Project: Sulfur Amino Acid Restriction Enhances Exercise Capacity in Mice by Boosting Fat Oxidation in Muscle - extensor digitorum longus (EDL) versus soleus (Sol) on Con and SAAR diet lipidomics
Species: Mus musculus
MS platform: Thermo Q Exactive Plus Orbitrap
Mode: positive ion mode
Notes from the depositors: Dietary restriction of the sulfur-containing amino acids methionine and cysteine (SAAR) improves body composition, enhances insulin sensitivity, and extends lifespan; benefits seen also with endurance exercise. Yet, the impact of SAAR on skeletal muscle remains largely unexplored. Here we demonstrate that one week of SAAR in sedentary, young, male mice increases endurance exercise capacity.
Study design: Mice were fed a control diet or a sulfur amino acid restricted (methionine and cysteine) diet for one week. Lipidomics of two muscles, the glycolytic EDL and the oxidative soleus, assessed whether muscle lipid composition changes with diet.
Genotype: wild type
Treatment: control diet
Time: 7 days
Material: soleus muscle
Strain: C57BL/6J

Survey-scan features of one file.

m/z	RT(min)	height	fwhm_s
718.536	13.05	1.8e6	14
812.541	13.05	1.2e6	11
846.562	13.05	8.8e5	8
610.576	13.05	3.2e5	18
491.481	13.05	3.1e5	10
782.770	13.05	3.0e5	18
931.609	13.05	2.7e5	8
752.759	13.08	1.7e6	13
764.758	13.08	7.3e5	10
766.775	13.08	5.9e5	13
792.573	13.08	3.9e5	14
710.711	13.08	3.1e5	7
761.722	13.08	2.8e5	19
738.743	13.10	8.5e5	11
723.707	13.10	8.2e5	10
808.583	13.10	6.0e5	10
862.605	13.10	4.8e5	11
644.466	13.10	4.2e5	11
689.643	13.10	2.7e5	7
840.571	13.10	2.5e5	11
613.270	13.12	2.1e6	11
688.490	13.12	3.8e5	17
842.508	13.12	3.8e5	12
810.504	13.12	3.2e5	11
704.164	13.12	3.0e5	7
805.273	13.12	2.8e5	7
702.977	13.12	2.8e5	10
856.589	13.12	2.7e5	8
837.573	13.15	9.5e5	10
803.823	13.15	3.0e5	14
647.642	13.17	3.9e5	14
759.561	13.19	9.3e5	18
906.605	13.19	6.6e5	12
834.562	13.19	5.8e5	8
851.589	13.19	5.5e5	10
831.736	13.19	3.4e5	12
786.744	13.22	2.2e6	14
723.578	13.22	7.6e5	10
386.340	13.22	3.7e5	12
448.349	13.22	3.6e5	21
889.578	13.22	3.4e5	11
629.549	13.22	3.4e5	14
685.051	13.22	2.5e5	12
517.388	13.22	2.5e5	12
767.675	13.24	8.8e5	11
384.325	13.24	8.2e5	15
838.555	13.24	6.6e5	24
411.382	13.24	5.0e5	11
744.696	13.24	4.8e5	12
844.748	13.24	4.3e5	12
553.389	13.26	1.4e6	10
802.738	13.26	1.1e6	15
618.511	13.26	7.9e5	10
781.691	13.26	7.1e5	12
630.511	13.26	6.0e5	11
830.732	13.26	5.8e5	12
850.557	13.26	3.7e5	10
716.663	13.26	3.2e5	12
576.464	13.26	2.7e5	10
447.346	13.28	1.1e6	22
867.585	13.28	9.3e5	10
894.598	13.28	4.7e5	8
383.351	13.28	3.9e5	11
632.527	13.28	3.1e5	11
604.496	13.28	3.1e5	10
819.736	13.28	2.7e5	12
578.374	13.31	2.7e5	8
679.448	13.33	1.9e6	8
900.549	13.33	1.3e6	8
834.599	13.33	7.7e5	7
766.535	13.33	4.2e5	11
609.591	13.33	4.0e5	8
766.552	13.33	2.6e5	7
783.561	13.35	1.4e6	6
784.487	13.35	1.0e6	8
814.534	13.35	9.1e5	8
866.588	13.35	7.9e5	8
814.557	13.35	5.0e5	14
381.335	13.35	3.3e5	8
812.557	13.35	2.7e5	8
876.548	13.38	1.0e6	8
714.505	13.40	1.3e6	18
768.552	13.42	2.2e6	13
738.505	13.42	1.4e6	11
888.621	13.42	5.2e5	14
519.512	13.42	4.9e5	14
831.325	13.45	6.8e5	7
868.524	13.45	5.8e5	13
829.804	13.45	5.5e5	13
831.337	13.47	6.8e5	11
764.556	13.47	6.6e5	10
842.061	13.47	3.4e5	10
491.408	13.49	1.0e6	10
564.428	13.49	3.1e5	14
591.570	13.49	2.8e5	17
727.571	13.49	2.8e5	11
538.555	13.52	2.3e6	11
647.421	13.52	1.9e6	11
608.596	13.52	5.6e5	15
524.372	13.52	5.4e5	10
